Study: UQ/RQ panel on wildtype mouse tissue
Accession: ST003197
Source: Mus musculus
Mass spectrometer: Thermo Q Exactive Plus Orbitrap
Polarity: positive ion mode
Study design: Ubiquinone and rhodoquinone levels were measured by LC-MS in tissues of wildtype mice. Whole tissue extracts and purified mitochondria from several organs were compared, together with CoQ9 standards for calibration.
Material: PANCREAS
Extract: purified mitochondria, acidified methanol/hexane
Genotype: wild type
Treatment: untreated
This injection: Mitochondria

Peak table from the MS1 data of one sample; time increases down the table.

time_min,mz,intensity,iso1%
5.50,829.700,2.5e4,-
5.51,972.765,4.0e4,81
5.51,696.660,3.7e4,-
5.51,826.581,2.5e4,-
5.51,927.765,2.4e4,-
5.51,640.588,2.4e4,-
5.51,920.688,2.2e4,-
5.52,688.510,3.5e4,-
5.52,601.462,2.8e4,-
5.52,822.745,2.4e4,71
5.52,677.478,2.2e4,-
5.53,610.610,7.0e4,-
5.53,740.599,4.0e4,55
5.53,658.509,3.8e4,-
5.53,753.524,2.5e4,-
5.54,746.566,3.1e4,-
5.58,895.695,7.1e4,60
5.59,600.471,4.9e4,-
5.59,645.496,2.9e4,-
5.61,841.693,3.8e4,-
5.61,645.493,3.5e4,-
5.61,659.506,2.2e4,-
5.61,744.579,2.2e4,-
5.62,669.513,4.9e4,67
5.62,642.512,3.5e4,-
5.62,660.492,3.3e4,-
5.62,875.563,2.8e4,-
5.62,717.433,2.2e4,53
5.63,869.737,2.4e4,-
5.63,661.509,2.1e4,-
5.64,610.600,6.1e4,-
5.64,730.424,5.2e4,-
5.64,840.696,4.8e4,-
5.64,836.572,4.6e4,-
5.64,687.400,3.1e4,-
5.64,792.563,2.4e4,-
5.64,669.415,2.4e4,-
5.64,907.633,2.2e4,-
5.64,791.558,2.2e4,-
5.65,688.523,4.4e4,-
5.65,863.624,2.4e4,-
5.67,686.647,2.2e4,54
5.67,854.575,2.2e4,-
5.68,894.735,3.9e4,-
5.68,842.708,3.5e4,65
5.69,893.705,4.9e4,-
5.69,892.702,3.0e4,-
5.72,811.591,4.0e4,-
5.72,897.757,3.2e4,74
5.72,871.740,3.0e4,-
5.73,753.513,2.9e4,-
5.73,919.710,2.7e4,-
5.73,835.574,2.2e4,-
5.74,852.628,4.5e4,55
5.75,649.433,2.3e4,-
5.76,793.594,2.8e4,-
5.76,675.664,2.7e4,69
5.76,937.724,2.5e4,-
5.77,692.696,5.7e4,57
5.77,647.420,4.5e4,50
5.78,697.651,4.1e4,37
5.78,687.390,2.4e4,-
5.78,934.890,2.2e4,-
5.78,746.567,2.2e4,-
5.79,790.614,3.7e4,-
5.80,792.588,3.3e4,-
5.81,618.366,3.5e4,31
5.81,832.633,2.6e4,-
5.81,921.739,2.4e4,-
5.82,686.404,5.8e4,-
5.82,643.611,2.6e4,-
5.82,759.575,2.4e4,-
5.82,700.554,2.1e4,-
5.83,683.524,2.9e4,-
5.83,796.539,2.9e4,56
5.83,856.734,2.8e4,72
5.84,611.624,3.2e4,-
5.84,792.575,3.1e4,-
5.84,793.603,2.7e4,-
5.84,780.561,2.1e4,-
5.87,836.571,3.1e4,71
5.87,669.425,2.8e4,-
5.87,895.736,2.7e4,-
5.87,835.574,2.4e4,-
5.87,934.890,2.3e4,-
5.87,834.602,2.2e4,-
5.88,790.614,3.7e4,-
5.88,738.509,3.3e4,-
5.88,879.603,2.4e4,-
5.88,802.771,2.2e4,-
5.90,921.757,4.2e4,-
5.90,920.761,3.8e4,-
5.90,946.783,3.2e4,81
5.90,818.472,2.3e4,-
5.91,900.749,3.1e4,-
5.92,923.736,5.7e4,-
5.92,776.749,4.1e4,60
5.92,635.462,3.2e4,42
5.92,792.590,3.0e4,-
5.94,660.669,5.0e4,54
